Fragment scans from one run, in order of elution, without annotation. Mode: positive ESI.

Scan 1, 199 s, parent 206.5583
strong (>30%): 105.0329 125.9878 196.0881 124.0807 141.0973 197.0108 106.0382 195.9747 160.9903 189.1231 144.0477 184.9852 161.0408
medium (5-30%): 191.0690 163.0906 195.0574

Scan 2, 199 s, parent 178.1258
strong (>30%): 178.1230
medium (5-30%): 159.0867 125.0947 119.0523 161.1140 101.9556 105.0314 133.0203 128.9594 135.9202

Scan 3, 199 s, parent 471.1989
strong (>30%): 261.1114 233.0822 371.0040 233.1125 456.3113 267.1516 151.9746 225.1099 262.1215 310.0578
medium (5-30%): 410.0999 243.0537 337.1070 221.0749 438.1472 211.1022 208.0633 161.8364

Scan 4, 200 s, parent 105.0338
strong (>30%): 105.0353
medium (5-30%): 104.0743

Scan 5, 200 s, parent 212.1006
strong (>30%): 149.0617
medium (5-30%): 105.0342 150.0652 106.0398
weak (<5%): 159.0720 93.0735 191.0640 171.1000 123.0424 150.0914 76.0075 169.1207 109.0648 91.0537 125.9859 157.1000 74.9454 151.0647

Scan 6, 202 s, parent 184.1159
strong (>30%): 184.1179 161.0967 95.0147 165.0952
medium (5-30%): 126.0684 143.0914 76.0282 100.0002 97.0680 163.1213 126.0840 148.9779 135.0851 84.0993 97.9690 141.9576 155.0362 133.8679

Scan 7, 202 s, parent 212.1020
strong (>30%): 149.0612 105.0353
medium (5-30%): 150.0645
weak (<5%): 133.1077 133.9944 76.1010 148.9294 97.0680 129.9389 105.0622 162.0036 171.1440 195.1358 106.0351 153.0476 195.1212 153.1042 191.0830

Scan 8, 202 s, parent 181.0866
strong (>30%): 181.0861 153.0452 135.1220 159.9732 167.0469 110.0718 141.9560 170.0691 123.0850 140.9630 155.0659 113.9660 149.0556 105.0397 165.0872 139.9664
medium (5-30%): 163.1467 163.1086

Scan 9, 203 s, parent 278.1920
strong (>30%): 278.1921
medium (5-30%): 217.0834 106.0362 232.0552 80.9499 141.0666 229.0790 105.0689 257.0786 205.0991 178.9971 234.2406 165.0614 205.0577 125.0613 191.0855 269.0981 118.0768

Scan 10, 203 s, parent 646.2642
strong (>30%): 149.0603 337.1081 315.1269 150.0672 332.1494
medium (5-30%): 193.1271 316.1245 325.2022 394.7635 285.0655 319.0052 142.9475 185.0906 303.0205 317.1266 487.1383 225.1576 307.1454

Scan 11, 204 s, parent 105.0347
strong (>30%): 105.0354
medium (5-30%): 81.0172 103.2300

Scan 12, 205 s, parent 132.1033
strong (>30%): 86.0971 132.1044
medium (5-30%): 90.0602 100.0278 113.9722 87.0987 75.9223 111.0393
weak (<5%): 86.9466

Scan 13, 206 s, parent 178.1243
strong (>30%): 178.1237 123.0597 119.0507 107.0456 79.9478
medium (5-30%): 128.9480 128.9660 133.0615 93.9864 158.9713

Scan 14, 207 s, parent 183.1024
strong (>30%): 183.1051 113.9660 161.1000 125.0602 155.0336 125.9879 141.9574 138.0398 170.0544 123.0455 95.0534 124.9903 159.9737 142.0672 88.9302 96.0970 140.9534 179.1143

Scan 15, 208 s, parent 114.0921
strong (>30%): 114.0938
medium (5-30%): 104.0193 95.0843
weak (<5%): 96.0832

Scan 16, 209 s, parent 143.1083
strong (>30%): 125.0967 125.0635 120.0245 143.1105 84.9613 96.0891 97.0678 125.9855 97.1050 103.0807
medium (5-30%): 100.0079

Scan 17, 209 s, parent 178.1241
strong (>30%): 178.1230 119.0468 144.0070 125.0968 91.0572 143.1020 161.0937
medium (5-30%): 97.0658 158.9788 146.9641 119.0877 158.9462

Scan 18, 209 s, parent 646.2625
strong (>30%): 149.0601 337.0998 315.1273 332.1519
medium (5-30%): 285.0687 333.1626 451.9520 105.0320 531.9822 338.1037 373.1127 495.1427 392.1058 573.0187 568.6398 127.8982 160.9988 150.0656

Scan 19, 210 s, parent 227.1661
strong (>30%): 149.0611 211.0975 105.0331
medium (5-30%): 123.0820 227.1667 158.0855 179.0080 85.0700 121.0701 151.1120 205.0124 133.0801 150.0693 151.0792 191.1324 210.1533 157.9931 181.0484

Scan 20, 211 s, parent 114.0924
strong (>30%): 114.0923
medium (5-30%): 79.0282 97.0642
weak (<5%): 79.8698

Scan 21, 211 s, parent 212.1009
strong (>30%): 149.0600
medium (5-30%): 105.0356 150.0657 195.1280
weak (<5%): 82.0394 177.1407 169.0545 84.9675 169.1191 106.0373 151.0744 175.1251 187.9498 155.1131 195.0997 147.1470 143.9979 193.1276

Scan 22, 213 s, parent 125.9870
strong (>30%): 84.9595 110.9767 108.0456 100.0280

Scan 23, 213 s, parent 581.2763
strong (>30%): 337.1021 365.1420 267.1581 265.1413 451.0531
medium (5-30%): 404.9998 283.1392 396.1199 158.9339 215.0575 371.1692 413.1090 391.0876 266.1522 409.1469 489.1197 560.0884 256.0664

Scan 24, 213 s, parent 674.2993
strong (>30%): 163.0763 365.1355 315.1260
medium (5-30%): 337.1021 343.1477 164.0797 309.0194 639.1406 148.9730 158.9565 238.9958 149.0636 267.0512 365.7356 557.1004 304.9132 554.1718 650.9140

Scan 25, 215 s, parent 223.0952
strong (>30%): 223.0929 207.1008 149.1305 81.0733 105.0354
medium (5-30%): 179.0821 207.1380 125.0590 151.1522 145.1040 114.9568 170.9772 103.9098 165.0562 165.0919

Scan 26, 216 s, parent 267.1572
strong (>30%): 267.1552 91.0590 97.0657 87.0415 205.0830 249.1494 169.1185 219.0840 230.0274 177.0659 171.1149
medium (5-30%): 196.9440 251.2030 258.0960 209.0792 208.1060 141.0924 111.1146

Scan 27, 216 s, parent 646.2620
strong (>30%): 149.0609 315.1232 337.1040 332.1479
medium (5-30%): 160.9926 150.0614 81.0338 316.1208 387.0049 419.4756 600.1119 473.5233 316.1304 387.0519 401.0718 333.1498 409.0413 163.0802

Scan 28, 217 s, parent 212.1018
strong (>30%): 149.0608 105.0339
medium (5-30%): 150.0633 151.1121 189.1230 151.0741 190.9508 177.0873
weak (<5%): 123.0463 124.0563 93.0714 169.1227 104.8644 95.0882 114.0508 195.1268 112.0807 144.0930

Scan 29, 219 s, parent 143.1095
strong (>30%): 143.1099 84.9599 97.1050 86.0334 82.9455 95.0862 125.0969 107.0878 109.1039 101.0723 96.0910
medium (5-30%): 93.9941 108.8549

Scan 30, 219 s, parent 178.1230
strong (>30%): 178.1245 171.9769 122.0584 119.0499 151.0325
medium (5-30%): 160.9903 91.0553 107.1115 141.0902 157.0273

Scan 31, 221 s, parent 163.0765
strong (>30%): 163.0730 105.0363
medium (5-30%): 131.0580 125.9876 116.9733 81.1072 95.8553 119.0442 89.0612
weak (<5%): 152.0503

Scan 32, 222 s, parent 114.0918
strong (>30%): 114.0917
medium (5-30%): 92.0023

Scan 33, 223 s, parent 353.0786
strong (>30%): 351.1151 353.0829 347.1853 151.1035 351.1854 181.0429 105.0295 137.0745 295.0465 233.0831 285.0589 205.7815 121.0635 213.9859 101.0564 163.0806 290.0207 332.2013

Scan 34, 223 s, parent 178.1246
strong (>30%): 178.1234 97.9375 119.0509
medium (5-30%): 150.0960 157.0573 159.9719 158.9664 143.0878 132.9608 135.9620 147.0430

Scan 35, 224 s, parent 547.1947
strong (>30%): 337.1052
medium (5-30%): 338.1119 233.0794 337.1621 339.1104
weak (<5%): 234.0762 267.0598 458.5479 270.1069 277.0873 526.1896 236.0515 108.9733 329.8108 377.0053 211.0359 235.0782 505.2487

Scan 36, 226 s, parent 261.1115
strong (>30%): 261.1102
medium (5-30%): 97.0679 204.0741 207.1411 109.0978 189.0111 251.0208 105.0346 231.0903 216.0847 183.1405 111.0834 225.1442 239.0355 226.0146 90.0566 209.1026 197.1815

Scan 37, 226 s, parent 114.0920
strong (>30%): 114.0936
medium (5-30%): 107.0169 97.0639 82.0500

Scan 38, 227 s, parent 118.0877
strong (>30%): 118.0882
medium (5-30%): 94.0000 91.0534
weak (<5%): 82.8659

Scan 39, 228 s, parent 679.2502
strong (>30%): 365.1372 337.1067
medium (5-30%): 366.1396 338.1104 367.1420
weak (<5%): 243.1001 583.9338 343.9773 339.1194 362.1247 315.0092 337.1839 383.1396 353.2299 167.1031 205.0092 313.0435 404.9511

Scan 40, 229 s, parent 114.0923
strong (>30%): 114.0921
medium (5-30%): 93.0080 82.0805

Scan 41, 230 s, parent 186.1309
strong (>30%): 163.1163 181.1291 145.1091 123.0818 186.1326 143.0378 127.0972 163.0220 123.1149 98.0653 167.1417 167.1059 105.0314 147.1032 171.0605 141.0949 126.0994 159.9729

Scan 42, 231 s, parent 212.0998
strong (>30%): 149.0602 105.0339
medium (5-30%): 150.0634 106.0376 105.0542 143.0377 193.1214 149.1345 99.0500 174.9982 146.0321 150.0397 177.0395 139.0738 195.1214 125.8895
weak (<5%): 151.0671 171.0993

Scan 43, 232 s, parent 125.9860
strong (>30%): 84.9589 81.0715 101.0263 109.0478 97.1010
medium (5-30%): 107.0908 107.1114

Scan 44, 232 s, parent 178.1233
strong (>30%): 178.1244
medium (5-30%): 142.0954 169.0617 119.0453 119.0898 124.0827 167.9134 91.0533 112.9557 159.9652 137.0650 140.9508 159.0138
weak (<5%): 118.0810

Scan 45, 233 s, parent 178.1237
strong (>30%): 178.1261
medium (5-30%): 143.1188 136.0918 142.0956 158.9614 134.0381
weak (<5%): 164.1460

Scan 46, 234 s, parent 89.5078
strong (>30%): 79.0177 80.0101 87.0061

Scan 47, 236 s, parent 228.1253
strong (>30%): 149.0607 211.0973 105.0358
medium (5-30%): 215.0778 160.9991 199.0955 150.0639 99.0501 127.1076 185.9707 211.1323 109.1040 153.0942 115.0785 145.0180 212.1058 209.1647 201.0272

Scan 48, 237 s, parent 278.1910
strong (>30%): 278.1922
medium (5-30%): 205.1036 243.1664 191.0921 218.1117 179.0851 189.0932 192.0983 233.1352 117.0705 267.0512 180.0281 255.0845 139.1187 203.0815 225.1430 230.0793 105.0295

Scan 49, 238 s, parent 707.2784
strong (>30%): 365.1336 366.1412
medium (5-30%): 175.1275 407.0467 267.0545 407.2232 267.1000 673.0492 82.0357 409.0536 587.9962 481.0813 363.2271 327.0802 498.0717 223.1015 173.0843 335.1901

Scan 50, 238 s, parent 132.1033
strong (>30%): 132.1037 86.0970
medium (5-30%): 129.0228 87.0989 113.9650

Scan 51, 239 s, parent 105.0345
strong (>30%): 105.0359 97.0308

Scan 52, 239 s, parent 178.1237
strong (>30%): 178.1219
medium (5-30%): 97.0680 136.0804 143.1070 161.0940 159.0092 119.0510 91.0555 133.0641 101.9558 167.0675 107.0520

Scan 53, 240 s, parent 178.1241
strong (>30%): 178.1238 91.0650
medium (5-30%): 119.0482 167.0573 153.9343 137.0841 134.1004 159.0971
weak (<5%): 139.1282

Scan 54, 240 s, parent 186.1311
strong (>30%): 163.1194 127.0978 153.0526 145.1116 97.1014 162.0164 141.0906 99.0602 128.0965 153.0846 160.9932 181.1202 165.1206 101.9458 147.0747 169.0900 143.9883 147.0337

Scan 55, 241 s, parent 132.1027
strong (>30%): 132.1030 86.0976
medium (5-30%): 113.9703 127.0748 85.0646 87.1029
weak (<5%): 122.8726

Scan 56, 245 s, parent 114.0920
strong (>30%): 114.0921
medium (5-30%): 85.0699 82.0157 96.0481
weak (<5%): 102.0178

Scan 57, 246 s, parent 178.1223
strong (>30%): 91.0591 178.1242 105.0334 119.0508 118.9228 117.0723 160.0961 132.0111 113.0572 144.1072 92.0577
medium (5-30%): 165.0971

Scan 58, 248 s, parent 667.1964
strong (>30%): 353.0763 354.0822 338.1231 409.0538
medium (5-30%): 337.0990 448.0894 233.0738 267.0866 349.1917 388.2578 216.9035 253.0214 353.1441 338.1696 328.9410 356.0789 180.0038 292.2557

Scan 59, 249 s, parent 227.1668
strong (>30%): 149.0618 105.0357
medium (5-30%): 211.0978 156.0678 150.0671 216.0502 135.1176 210.7939 107.0810 139.9972 209.1637 178.9764 200.1773 210.0816 122.1005 144.0719 109.1043 149.0922

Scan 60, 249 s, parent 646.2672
strong (>30%): 337.1087 315.1253 149.0609 316.1216
medium (5-30%): 211.0653 609.3002 143.0763 448.0361 88.0160 253.0127 421.4095 333.2065 546.0926 316.1474 166.8674 305.1672 315.3385 335.1833

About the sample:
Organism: Homo sapiens
MS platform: maXis
Preparation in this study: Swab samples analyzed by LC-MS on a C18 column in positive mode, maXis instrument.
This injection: method: C18 column, positive mode, maXis; material: skin swab, foot
Study: Surferbiome London
Tags: surferbiome, american gut
